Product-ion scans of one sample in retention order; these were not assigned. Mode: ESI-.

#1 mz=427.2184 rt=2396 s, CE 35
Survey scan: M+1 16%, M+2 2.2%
very strong (> 50 %) at m/z 381.227; 383.327.
strong (20–50 %) at m/z 149.050; 237.171.
medium (5–20 %) at m/z 321.246; 325.192; 339.155; 365.106; 380.124; 382.287; 398.225; 409.183.
weak (≤ 5 %) at m/z 165.172; 346.279.

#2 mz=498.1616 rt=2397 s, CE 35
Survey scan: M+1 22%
very strong (> 50 %) at m/z 306.139; 321.222; 322.259; 438.195; 479.425; 480.352.
strong (20–50 %) at m/z 174.930; 437.279; 462.196.
medium (5–20 %) at m/z 173.024; 392.316; 418.296; 436.140; 461.152.

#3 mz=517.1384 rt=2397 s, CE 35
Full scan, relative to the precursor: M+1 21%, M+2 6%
very strong (> 50 %) at m/z 189.081; 211.046; 249.133; 283.032; 417.208; 473.194.
strong (20–50 %) at m/z 167.078; 193.051; 223.109; 471.260; 499.308.
medium (5–20 %) at m/z 170.987; 205.028; 267.068.

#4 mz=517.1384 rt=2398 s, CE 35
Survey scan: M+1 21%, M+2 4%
very strong (> 50 %) at m/z 189.036; 211.068; 249.145; 417.144; 473.224.
strong (20–50 %) at m/z 167.006; 193.099; 223.023; 283.123.
medium (5–20 %) at m/z 205.055; 267.092; 355.201; 471.364; 499.261.

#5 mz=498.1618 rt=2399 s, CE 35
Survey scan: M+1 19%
very strong (> 50 %) at m/z 322.224; 438.309; 480.203.
strong (20–50 %) at m/z 174.987; 306.105; 321.377; 437.222; 479.314.
medium (5–20 %) at m/z 173.083; 191.152; 392.133; 436.153; 461.310; 462.314.

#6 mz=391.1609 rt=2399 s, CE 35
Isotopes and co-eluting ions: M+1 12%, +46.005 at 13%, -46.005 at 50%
very strong (> 50 %) at m/z 333.251; 373.227.
strong (20–50 %) at m/z 343.132.
medium (5–20 %) at m/z 237.122; 270.944; 315.136; 319.251; 345.084.
weak (≤ 5 %) at m/z 263.120; 287.134; 311.119; 359.081.

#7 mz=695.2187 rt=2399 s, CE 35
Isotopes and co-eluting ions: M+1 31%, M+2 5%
very strong (> 50 %) at m/z 327.133; 339.204.
strong (20–50 %) at m/z 309.154; 324.130.
medium (5–20 %) at m/z 297.149; 310.121; 312.118; 325.262; 328.180; 340.179.
weak (≤ 5 %) at m/z 279.098; 294.217; 337.120; 357.160.

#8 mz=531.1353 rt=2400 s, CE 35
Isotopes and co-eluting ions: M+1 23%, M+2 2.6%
very strong (> 50 %) at m/z 488.173.
medium (5–20 %) at m/z 487.146; 513.979.
weak (≤ 5 %) at m/z 328.367.

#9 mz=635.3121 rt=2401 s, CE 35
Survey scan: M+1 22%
very strong (> 50 %) at m/z 589.201.
strong (20–50 %) at m/z 459.281; 617.268.
medium (5–20 %) at m/z 375.324; 413.233; 473.150; 515.325; 545.294; 575.361; 587.342; 591.320.
weak (≤ 5 %) at m/z 353.190; 441.432; 605.450.

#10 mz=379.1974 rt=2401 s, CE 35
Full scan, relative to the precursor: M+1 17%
very strong (> 50 %) at m/z 217.119; 361.212.
medium (5–20 %) at m/z 199.151.
weak (≤ 5 %) at m/z 343.351.

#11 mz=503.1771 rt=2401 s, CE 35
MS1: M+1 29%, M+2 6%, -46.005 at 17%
very strong (> 50 %) at m/z 485.164.
strong (20–50 %) at m/z 399.196; 457.185; 459.196.
medium (5–20 %) at m/z 299.046; 327.206; 417.168; 443.298; 473.118.
weak (≤ 5 %) at m/z 156.970; 160.950; 175.015; 323.128; 467.287.

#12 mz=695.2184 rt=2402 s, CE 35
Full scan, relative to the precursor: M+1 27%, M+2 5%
very strong (> 50 %) at m/z 327.151; 339.173.
strong (20–50 %) at m/z 309.085; 324.136.
medium (5–20 %) at m/z 297.176; 310.139; 312.212; 325.292; 328.153; 340.138.
weak (≤ 5 %) at m/z 279.113; 337.115; 357.158; 677.223.

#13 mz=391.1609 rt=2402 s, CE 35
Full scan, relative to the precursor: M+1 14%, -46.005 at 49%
very strong (> 50 %) at m/z 333.278; 373.152.
strong (20–50 %) at m/z 343.292; 345.141.
medium (5–20 %) at m/z 315.204; 319.222; 329.277; 347.248; 361.396.
weak (≤ 5 %) at m/z 211.018; 229.239; 237.266; 273.297; 317.037.

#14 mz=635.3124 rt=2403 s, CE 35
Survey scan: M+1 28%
very strong (> 50 %) at m/z 589.189.
medium (5–20 %) at m/z 375.260; 459.224; 473.189; 515.237; 575.381; 587.181; 591.168; 617.373.
weak (≤ 5 %) at m/z 353.163; 403.034; 413.274; 590.220; 616.576.

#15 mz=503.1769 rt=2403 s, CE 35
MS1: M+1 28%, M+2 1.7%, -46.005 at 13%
very strong (> 50 %) at m/z 485.172.
strong (20–50 %) at m/z 399.122; 459.303.
medium (5–20 %) at m/z 175.081; 327.216; 417.229; 443.280; 457.167.
weak (≤ 5 %) at m/z 156.999; 160.995; 299.148; 337.177; 467.210; 473.219.

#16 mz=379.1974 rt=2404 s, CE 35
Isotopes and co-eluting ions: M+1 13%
very strong (> 50 %) at m/z 217.201; 361.255.
medium (5–20 %) at m/z 199.177.
weak (≤ 5 %) at m/z 343.372.

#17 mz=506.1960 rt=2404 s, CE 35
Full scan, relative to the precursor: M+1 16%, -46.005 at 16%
very strong (> 50 %) at m/z 446.313; 488.239.
strong (20–50 %) at m/z 172.970; 174.969; 445.265; 487.295.
medium (5–20 %) at m/z 157.011; 168.144; 201.056; 330.058; 338.033; 444.306; 462.370; 469.942.

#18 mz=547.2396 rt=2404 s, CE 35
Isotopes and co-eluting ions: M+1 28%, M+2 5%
very strong (> 50 %) at m/z 429.160; 503.188; 529.211.
strong (20–50 %) at m/z 415.315; 447.220; 487.184; 501.214; 515.101.
medium (5–20 %) at m/z 174.987; 193.019; 459.236; 499.148; 505.315; 511.360.

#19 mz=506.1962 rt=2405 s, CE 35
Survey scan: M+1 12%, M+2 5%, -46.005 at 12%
very strong (> 50 %) at m/z 446.182; 488.281.
strong (20–50 %) at m/z 173.124; 175.008; 388.244; 470.214.
medium (5–20 %) at m/z 157.004; 176.099; 192.971; 194.054; 338.136; 387.294; 445.165; 462.475.

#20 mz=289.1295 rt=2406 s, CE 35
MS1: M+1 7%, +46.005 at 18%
very strong (> 50 %) at m/z 200.986; 245.098; 271.176.
strong (20–50 %) at m/z 217.013; 229.105; 246.091; 253.157; 259.161; 259.984.
medium (5–20 %) at m/z 166.902; 204.044; 209.232; 243.208; 261.302.

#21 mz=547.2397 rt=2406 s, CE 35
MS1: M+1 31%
very strong (> 50 %) at m/z 429.112; 487.353; 529.290.
strong (20–50 %) at m/z 415.135; 447.146; 503.227; 505.235; 515.206; 528.664.
medium (5–20 %) at m/z 173.107; 459.324; 499.088; 501.321; 517.208.

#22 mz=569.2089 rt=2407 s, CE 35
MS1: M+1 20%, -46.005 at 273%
very strong (> 50 %) at m/z 525.357.
medium (5–20 %) at m/z 523.425; 524.702; 550.376; 551.248.
weak (≤ 5 %) at m/z 509.425; 522.713.

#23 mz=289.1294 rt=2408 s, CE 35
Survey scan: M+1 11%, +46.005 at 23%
very strong (> 50 %) at m/z 245.172; 271.150.
strong (20–50 %) at m/z 201.123; 205.101; 254.910; 259.215.
medium (5–20 %) at m/z 217.211; 226.053; 227.123; 243.263; 245.934; 261.185; 269.106; 274.141.

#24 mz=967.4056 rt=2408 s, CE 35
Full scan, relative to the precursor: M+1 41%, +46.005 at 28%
very strong (> 50 %) at m/z 948.988.
strong (20–50 %) at m/z 805.378; 950.010.
medium (5–20 %) at m/z 649.376; 757.382; 775.391; 791.595.

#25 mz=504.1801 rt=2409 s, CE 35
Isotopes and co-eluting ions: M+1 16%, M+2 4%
very strong (> 50 %) at m/z 485.149; 486.223.
strong (20–50 %) at m/z 327.177; 443.125; 459.165.
medium (5–20 %) at m/z 156.949; 160.942; 175.033; 299.042; 399.137; 400.218; 417.092; 444.254; 460.223.

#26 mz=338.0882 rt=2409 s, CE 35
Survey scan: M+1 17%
very strong (> 50 %) at m/z 223.079.
strong (20–50 %) at m/z 131.985; 294.132.
medium (5–20 %) at m/z 118.949; 179.084; 248.137; 258.100; 276.185; 319.991.
weak (≤ 5 %) at m/z 100.967; 113.118; 131.075; 143.023; 163.993.

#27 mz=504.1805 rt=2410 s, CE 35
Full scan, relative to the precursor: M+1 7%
very strong (> 50 %) at m/z 485.170; 486.223.
strong (20–50 %) at m/z 157.009; 174.996; 299.066; 327.170; 443.132; 444.080; 459.166.
medium (5–20 %) at m/z 161.041; 328.261; 399.144; 418.247; 460.224.

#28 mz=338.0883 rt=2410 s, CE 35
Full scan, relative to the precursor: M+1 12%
very strong (> 50 %) at m/z 223.115.
strong (20–50 %) at m/z 131.996; 294.175.
medium (5–20 %) at m/z 113.033; 179.031; 248.124; 258.179; 276.085; 320.099.
weak (≤ 5 %) at m/z 101.065; 113.909; 115.039; 118.992; 175.135.

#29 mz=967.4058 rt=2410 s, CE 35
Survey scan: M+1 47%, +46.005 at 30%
very strong (> 50 %) at m/z 819.101.
strong (20–50 %) at m/z 454.177; 577.238; 581.239; 683.265; 837.345; 907.391.

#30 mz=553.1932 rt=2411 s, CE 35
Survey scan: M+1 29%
very strong (> 50 %) at m/z 375.071.
medium (5–20 %) at m/z 193.080; 327.274; 389.063; 391.277; 414.245; 415.204.
weak (≤ 5 %) at m/z 357.283; 390.224; 413.162; 506.369; 507.296; 534.339; 535.294.

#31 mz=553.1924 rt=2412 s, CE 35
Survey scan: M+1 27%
very strong (> 50 %) at m/z 375.074.
medium (5–20 %) at m/z 327.214; 389.073; 414.193.
weak (≤ 5 %) at m/z 192.961; 357.230; 390.083; 391.314; 413.197; 415.104; 506.368; 535.355.

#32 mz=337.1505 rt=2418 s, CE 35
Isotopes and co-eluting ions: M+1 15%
very strong (> 50 %) at m/z 112.985; 118.993; 142.932.
strong (20–50 %) at m/z 100.911; 161.026.
medium (5–20 %) at m/z 130.913; 149.027; 175.064; 179.001; 276.286; 277.167; 281.989; 309.190; 321.945.

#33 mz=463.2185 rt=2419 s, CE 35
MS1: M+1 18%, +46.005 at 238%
very strong (> 50 %) at m/z 161.030; 331.123; 332.173.
medium (5–20 %) at m/z 142.954; 148.938; 158.940; 161.940; 178.961; 191.130; 233.055; 293.150; 294.184; 446.250.
weak (≤ 5 %) at m/z 192.213.

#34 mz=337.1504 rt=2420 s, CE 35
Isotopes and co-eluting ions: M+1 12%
very strong (> 50 %) at m/z 112.996; 118.965.
strong (20–50 %) at m/z 101.019; 130.938; 143.074; 174.993; 179.029.
medium (5–20 %) at m/z 115.064; 124.985; 149.027; 156.959; 161.004; 193.115; 318.144.

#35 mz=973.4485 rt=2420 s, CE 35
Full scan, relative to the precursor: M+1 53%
very strong (> 50 %) at m/z 473.301; 499.234; 855.613.
strong (20–50 %) at m/z 490.078; 837.377; 871.410; 921.187; 924.926.
medium (5–20 %) at m/z 677.263; 893.552.

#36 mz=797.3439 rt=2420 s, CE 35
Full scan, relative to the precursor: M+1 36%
very strong (> 50 %) at m/z 463.232; 753.166.
strong (20–50 %) at m/z 709.093; 779.158.
medium (5–20 %) at m/z 333.081; 635.099; 689.286; 707.338; 735.133; 736.908; 749.265; 761.120; 765.485; 767.264.

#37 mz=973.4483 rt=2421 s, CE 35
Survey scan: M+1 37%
very strong (> 50 %) at m/z 506.299; 797.333; 954.299; 955.334.
strong (20–50 %) at m/z 639.500; 766.476; 883.606; 928.614; 939.512.

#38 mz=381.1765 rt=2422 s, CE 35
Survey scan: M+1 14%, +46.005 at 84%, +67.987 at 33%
very strong (> 50 %) at m/z 249.169.
strong (20–50 %) at m/z 176.986.
medium (5–20 %) at m/z 161.104.
weak (≤ 5 %) at m/z 363.307.

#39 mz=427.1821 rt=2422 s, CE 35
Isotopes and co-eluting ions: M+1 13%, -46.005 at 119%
very strong (> 50 %) at m/z 381.301.
medium (5–20 %) at m/z 247.143; 337.181; 365.018; 413.037.
weak (≤ 5 %) at m/z 208.257; 233.037; 237.161; 365.709.

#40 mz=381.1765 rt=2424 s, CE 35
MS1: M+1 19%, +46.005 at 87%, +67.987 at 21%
very strong (> 50 %) at m/z 249.109.
strong (20–50 %) at m/z 177.019.
medium (5–20 %) at m/z 161.031.
weak (≤ 5 %) at m/z 218.128.

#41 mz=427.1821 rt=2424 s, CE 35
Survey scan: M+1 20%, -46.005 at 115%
very strong (> 50 %) at m/z 381.286.
strong (20–50 %) at m/z 383.079.
medium (5–20 %) at m/z 149.108; 191.238; 219.252; 229.191; 246.982; 365.064; 400.199; 409.408.
weak (≤ 5 %) at m/z 213.893; 223.095; 240.976; 335.413.

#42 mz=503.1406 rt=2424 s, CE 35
very strong (> 50 %) at m/z 485.158.
strong (20–50 %) at m/z 399.193.
medium (5–20 %) at m/z 417.175; 473.217.
weak (≤ 5 %) at m/z 459.326.

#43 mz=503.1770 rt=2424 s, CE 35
very strong (> 50 %) at m/z 486.180; 487.287.
strong (20–50 %) at m/z 400.181; 401.288.
medium (5–20 %) at m/z 175.042; 329.296; 399.120; 418.230; 445.267; 459.175; 461.149; 474.314; 475.296; 485.166.

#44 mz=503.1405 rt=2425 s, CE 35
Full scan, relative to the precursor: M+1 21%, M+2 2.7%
very strong (> 50 %) at m/z 485.169.
strong (20–50 %) at m/z 399.145.
medium (5–20 %) at m/z 417.145; 473.264.

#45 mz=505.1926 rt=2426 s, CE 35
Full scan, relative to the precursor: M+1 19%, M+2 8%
very strong (> 50 %) at m/z 486.306; 487.163.
strong (20–50 %) at m/z 400.131; 401.187.
medium (5–20 %) at m/z 373.232; 399.134; 445.238; 459.210; 474.132; 475.275; 485.522.
weak (≤ 5 %) at m/z 175.025; 325.286; 419.328.

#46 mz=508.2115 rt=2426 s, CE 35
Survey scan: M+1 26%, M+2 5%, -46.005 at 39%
very strong (> 50 %) at m/z 462.248; 490.222.
strong (20–50 %) at m/z 346.216.
medium (5–20 %) at m/z 315.279; 338.198; 345.236; 375.190; 421.324; 447.376; 448.401; 464.306; 471.321; 472.462.
weak (≤ 5 %) at m/z 374.285.

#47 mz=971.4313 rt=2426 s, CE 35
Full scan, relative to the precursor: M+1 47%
very strong (> 50 %) at m/z 453.453; 795.771; 953.399.
strong (20–50 %) at m/z 353.257; 412.970; 795.087; 854.774.

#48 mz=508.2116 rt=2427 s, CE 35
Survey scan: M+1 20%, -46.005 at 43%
very strong (> 50 %) at m/z 462.209; 490.224.
strong (20–50 %) at m/z 346.312.
medium (5–20 %) at m/z 156.975; 173.202; 175.028; 333.210; 345.334; 428.356; 448.245; 472.309; 488.179; 491.209.
weak (≤ 5 %) at m/z 160.872.

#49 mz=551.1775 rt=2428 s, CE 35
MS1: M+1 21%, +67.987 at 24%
very strong (> 50 %) at m/z 389.065.
medium (5–20 %) at m/z 193.108; 413.181; 431.101; 491.095.
weak (≤ 5 %) at m/z 181.122; 235.196; 371.284; 460.783; 461.398; 463.242; 505.254; 507.132; 533.286.

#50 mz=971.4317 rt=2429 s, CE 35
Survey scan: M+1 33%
very strong (> 50 %) at m/z 523.033; 893.478; 927.235.
medium (5–20 %) at m/z 675.193; 713.261; 777.613.

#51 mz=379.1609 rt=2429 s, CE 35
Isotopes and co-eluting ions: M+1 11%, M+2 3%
very strong (> 50 %) at m/z 217.074.
medium (5–20 %) at m/z 155.164; 199.043; 213.113; 259.171; 361.218.
weak (≤ 5 %) at m/z 171.052; 241.149.

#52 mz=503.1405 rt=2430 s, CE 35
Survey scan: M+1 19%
very strong (> 50 %) at m/z 485.176; 486.195.
strong (20–50 %) at m/z 399.235; 400.224.
medium (5–20 %) at m/z 417.180; 418.279; 473.240; 474.319.

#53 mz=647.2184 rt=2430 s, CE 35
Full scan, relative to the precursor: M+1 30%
very strong (> 50 %) at m/z 603.278.
weak (≤ 5 %) at m/z 397.097; 547.227.

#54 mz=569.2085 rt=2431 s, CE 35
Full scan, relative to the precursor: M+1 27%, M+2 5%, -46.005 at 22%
very strong (> 50 %) at m/z 525.251.
medium (5–20 %) at m/z 393.257; 551.295.
weak (≤ 5 %) at m/z 447.196; 550.290.

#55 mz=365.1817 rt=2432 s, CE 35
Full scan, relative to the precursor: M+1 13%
very strong (> 50 %) at m/z 203.182; 347.267.
medium (5–20 %) at m/z 157.128; 301.259; 319.200.
weak (≤ 5 %) at m/z 161.125; 245.212.

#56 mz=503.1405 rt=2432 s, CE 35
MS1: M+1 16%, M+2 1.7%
very strong (> 50 %) at m/z 485.178; 486.183.
strong (20–50 %) at m/z 399.163; 400.179.
medium (5–20 %) at m/z 417.161; 418.291; 473.211; 474.182.

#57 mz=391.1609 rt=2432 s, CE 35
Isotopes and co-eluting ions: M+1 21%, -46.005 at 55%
very strong (> 50 %) at m/z 333.234; 373.186.
strong (20–50 %) at m/z 229.226; 347.285; 361.273.
medium (5–20 %) at m/z 141.116; 241.106; 303.349; 319.143; 337.082; 345.350; 376.141.
weak (≤ 5 %) at m/z 293.307; 329.271.

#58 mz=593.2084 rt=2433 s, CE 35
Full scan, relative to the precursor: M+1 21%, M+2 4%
very strong (> 50 %) at m/z 549.320.
strong (20–50 %) at m/z 473.117.
medium (5–20 %) at m/z 455.271; 503.251; 575.248.
weak (≤ 5 %) at m/z 299.066; 353.231; 383.184; 417.258; 499.262; 513.070; 533.297; 547.371; 557.091.

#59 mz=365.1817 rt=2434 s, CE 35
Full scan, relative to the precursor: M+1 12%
very strong (> 50 %) at m/z 203.103; 347.236.
medium (5–20 %) at m/z 157.179; 319.274.
weak (≤ 5 %) at m/z 161.023; 245.086; 301.170.

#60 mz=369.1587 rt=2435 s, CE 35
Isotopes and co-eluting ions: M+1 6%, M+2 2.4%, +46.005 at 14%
very strong (> 50 %) at m/z 351.198.
weak (≤ 5 %) at m/z 353.275.

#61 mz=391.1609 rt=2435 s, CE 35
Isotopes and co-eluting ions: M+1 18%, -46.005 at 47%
very strong (> 50 %) at m/z 333.304; 373.223.
strong (20–50 %) at m/z 345.064.
medium (5–20 %) at m/z 127.129; 140.918; 184.838; 268.162; 271.016; 287.170; 319.184; 329.271; 331.013; 347.173; 361.027.

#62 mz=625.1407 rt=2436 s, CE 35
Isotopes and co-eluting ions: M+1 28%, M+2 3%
very strong (> 50 %) at m/z 301.086.
strong (20–50 %) at m/z 300.091.
medium (5–20 %) at m/z 343.104; 463.167; 607.248.
weak (≤ 5 %) at m/z 178.920; 255.023; 271.138.

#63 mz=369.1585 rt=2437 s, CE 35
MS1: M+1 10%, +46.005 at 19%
very strong (> 50 %) at m/z 351.199.
weak (≤ 5 %) at m/z 353.212.

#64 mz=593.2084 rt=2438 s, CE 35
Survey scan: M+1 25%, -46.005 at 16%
very strong (> 50 %) at m/z 549.347.
strong (20–50 %) at m/z 299.195; 473.266.
medium (5–20 %) at m/z 284.196; 353.184; 417.232; 455.222; 499.147; 503.196; 513.046; 547.273; 575.230.
weak (≤ 5 %) at m/z 383.314; 531.355.

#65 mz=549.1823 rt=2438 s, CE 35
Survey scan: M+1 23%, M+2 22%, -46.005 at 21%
very strong (> 50 %) at m/z 341.196.
strong (20–50 %) at m/z 502.517.
medium (5–20 %) at m/z 387.117; 417.240; 430.182; 445.360; 489.138; 503.285; 505.224; 507.372; 517.232; 530.156; 531.312.
weak (≤ 5 %) at m/z 506.408.

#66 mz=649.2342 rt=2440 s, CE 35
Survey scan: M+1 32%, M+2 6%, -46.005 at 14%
very strong (> 50 %) at m/z 605.328.
medium (5–20 %) at m/z 604.465.
weak (≤ 5 %) at m/z 561.461; 631.240.

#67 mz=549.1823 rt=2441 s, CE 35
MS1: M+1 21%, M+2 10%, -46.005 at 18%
very strong (> 50 %) at m/z 341.078.
strong (20–50 %) at m/z 502.720.
weak (≤ 5 %) at m/z 179.084; 387.082; 501.508; 507.345; 530.192; 531.253.

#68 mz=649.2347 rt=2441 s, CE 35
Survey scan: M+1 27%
very strong (> 50 %) at m/z 605.297.
weak (≤ 5 %) at m/z 631.201.

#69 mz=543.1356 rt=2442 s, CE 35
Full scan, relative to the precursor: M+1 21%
very strong (> 50 %) at m/z 499.207.
medium (5–20 %) at m/z 525.151.

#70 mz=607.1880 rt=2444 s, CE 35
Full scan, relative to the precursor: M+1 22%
very strong (> 50 %) at m/z 563.276; 589.301.
strong (20–50 %) at m/z 431.443; 547.148.
medium (5–20 %) at m/z 322.985; 335.034; 399.183; 430.834; 449.373; 487.284; 519.490; 535.116; 561.076; 598.022.

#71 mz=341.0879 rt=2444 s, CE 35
very strong (> 50 %) at m/z 179.030.
medium (5–20 %) at m/z 137.074; 164.097.

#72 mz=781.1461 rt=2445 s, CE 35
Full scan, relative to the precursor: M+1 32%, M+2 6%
very strong (> 50 %) at m/z 693.180.
medium (5–20 %) at m/z 489.155; 531.178; 736.888.

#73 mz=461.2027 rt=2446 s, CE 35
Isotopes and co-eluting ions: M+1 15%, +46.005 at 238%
very strong (> 50 %) at m/z 293.209; 329.055; 341.154; 367.202; 415.197.
strong (20–50 %) at m/z 167.146; 190.948; 233.096; 299.103; 443.131.
medium (5–20 %) at m/z 148.938; 160.902; 235.082; 311.029.

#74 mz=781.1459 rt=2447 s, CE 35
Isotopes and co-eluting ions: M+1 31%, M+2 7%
very strong (> 50 %) at m/z 693.134.
medium (5–20 %) at m/z 489.144; 531.219; 736.881.
weak (≤ 5 %) at m/z 736.278.

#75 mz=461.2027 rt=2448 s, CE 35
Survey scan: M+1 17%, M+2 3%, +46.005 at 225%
very strong (> 50 %) at m/z 293.160; 329.186; 341.159; 367.166; 415.142.
strong (20–50 %) at m/z 148.983; 167.082; 191.108; 233.057; 298.996.
medium (5–20 %) at m/z 209.085; 235.074; 281.232; 443.229.

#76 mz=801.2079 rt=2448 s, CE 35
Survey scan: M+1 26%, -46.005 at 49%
very strong (> 50 %) at m/z 757.065.
strong (20–50 %) at m/z 624.795; 625.460; 639.139; 782.195; 783.299.
medium (5–20 %) at m/z 297.201; 300.130; 384.888; 537.343; 738.957; 740.723; 741.427; 751.444.

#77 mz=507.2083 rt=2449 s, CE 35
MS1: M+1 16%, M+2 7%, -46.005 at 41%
very strong (> 50 %) at m/z 461.192.
strong (20–50 %) at m/z 303.098; 489.449.
medium (5–20 %) at m/z 174.913; 327.223; 335.092; 345.223; 447.415; 487.080; 488.571.
weak (≤ 5 %) at m/z 161.099; 333.116; 359.136; 427.144.

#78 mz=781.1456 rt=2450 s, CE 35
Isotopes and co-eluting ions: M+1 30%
very strong (> 50 %) at m/z 694.273.
medium (5–20 %) at m/z 489.406; 490.289; 532.263; 693.241; 722.239; 737.815; 764.150.
weak (≤ 5 %) at m/z 447.169; 605.852; 620.276; 738.526; 750.685; 751.451.

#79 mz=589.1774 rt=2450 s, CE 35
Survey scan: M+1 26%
very strong (> 50 %) at m/z 417.164.
strong (20–50 %) at m/z 445.225; 487.156.
medium (5–20 %) at m/z 571.209.
weak (≤ 5 %) at m/z 373.267; 399.183; 527.378; 545.389.

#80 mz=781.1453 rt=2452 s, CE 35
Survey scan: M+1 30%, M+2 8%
very strong (> 50 %) at m/z 694.120.
medium (5–20 %) at m/z 489.215; 490.213; 532.148; 737.806; 764.246.
weak (≤ 5 %) at m/z 514.313; 531.457; 556.090; 604.151; 620.277; 692.513; 721.943; 738.424.

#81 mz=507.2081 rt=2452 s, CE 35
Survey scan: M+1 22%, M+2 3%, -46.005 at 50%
very strong (> 50 %) at m/z 461.220.
medium (5–20 %) at m/z 303.177; 489.083.
weak (≤ 5 %) at m/z 345.213; 447.363.

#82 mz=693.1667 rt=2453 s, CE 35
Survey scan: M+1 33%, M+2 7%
very strong (> 50 %) at m/z 285.067; 489.157.
medium (5–20 %) at m/z 327.095; 488.311; 531.192.
weak (≤ 5 %) at m/z 429.216; 633.185.

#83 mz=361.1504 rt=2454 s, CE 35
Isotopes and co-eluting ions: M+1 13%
very strong (> 50 %) at m/z 199.103.
strong (20–50 %) at m/z 155.143.

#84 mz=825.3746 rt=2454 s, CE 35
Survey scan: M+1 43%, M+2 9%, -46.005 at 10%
very strong (> 50 %) at m/z 781.370.
strong (20–50 %) at m/z 649.257; 739.405; 745.296; 807.305.
medium (5–20 %) at m/z 361.229; 616.329; 634.327; 645.430; 663.191; 705.606; 735.224; 793.452; 806.466.

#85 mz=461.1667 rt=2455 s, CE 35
very strong (> 50 %) at m/z 281.242; 341.070; 415.155.
strong (20–50 %) at m/z 166.994; 191.051; 293.122; 299.155; 329.240; 367.256.
medium (5–20 %) at m/z 148.973; 233.123; 235.062; 311.109; 443.233.

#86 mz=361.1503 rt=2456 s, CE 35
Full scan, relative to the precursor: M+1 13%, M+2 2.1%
very strong (> 50 %) at m/z 199.067.
strong (20–50 %) at m/z 155.019.
weak (≤ 5 %) at m/z 343.153.

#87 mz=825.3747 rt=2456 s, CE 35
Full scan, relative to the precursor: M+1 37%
very strong (> 50 %) at m/z 649.325; 781.256; 807.259.
strong (20–50 %) at m/z 597.311; 663.318; 739.242; 745.365; 806.459.
medium (5–20 %) at m/z 616.300; 634.184; 645.250; 707.318; 735.374; 737.014.

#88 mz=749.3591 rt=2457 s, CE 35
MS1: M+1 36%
very strong (> 50 %) at m/z 430.988; 705.239.
strong (20–50 %) at m/z 335.293; 573.231; 575.203; 731.095.
medium (5–20 %) at m/z 417.165; 553.440; 557.286; 578.171; 593.110; 629.307; 658.918; 659.646.

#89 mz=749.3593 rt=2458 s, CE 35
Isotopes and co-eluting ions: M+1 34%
very strong (> 50 %) at m/z 705.178; 731.298.
strong (20–50 %) at m/z 573.333; 587.284.
medium (5–20 %) at m/z 271.247; 365.143; 431.146; 641.479; 646.964; 647.711; 659.249; 687.136; 689.222; 717.483.

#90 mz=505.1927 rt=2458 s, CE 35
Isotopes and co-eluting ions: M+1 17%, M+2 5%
very strong (> 50 %) at m/z 487.319.
strong (20–50 %) at m/z 325.368; 445.295; 459.249; 486.335.
medium (5–20 %) at m/z 175.102; 192.995; 235.111; 329.070; 343.275; 387.198; 399.096; 401.210; 469.249.

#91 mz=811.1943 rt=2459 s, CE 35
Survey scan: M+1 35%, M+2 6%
very strong (> 50 %) at m/z 605.151.
strong (20–50 %) at m/z 563.248; 766.974.
weak (≤ 5 %) at m/z 477.304; 519.322; 723.127; 766.255; 793.177.

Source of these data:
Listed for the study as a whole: Petroselinum crispum, blank sample
Acquired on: LTQ-FT (Thermo Fisher Scientific)
Run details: organism: Petroselinum crispum; treatment: greenhouse grown; cultivar: Paramount; tissue: shoot
Study: LC-MS analysis of parsley
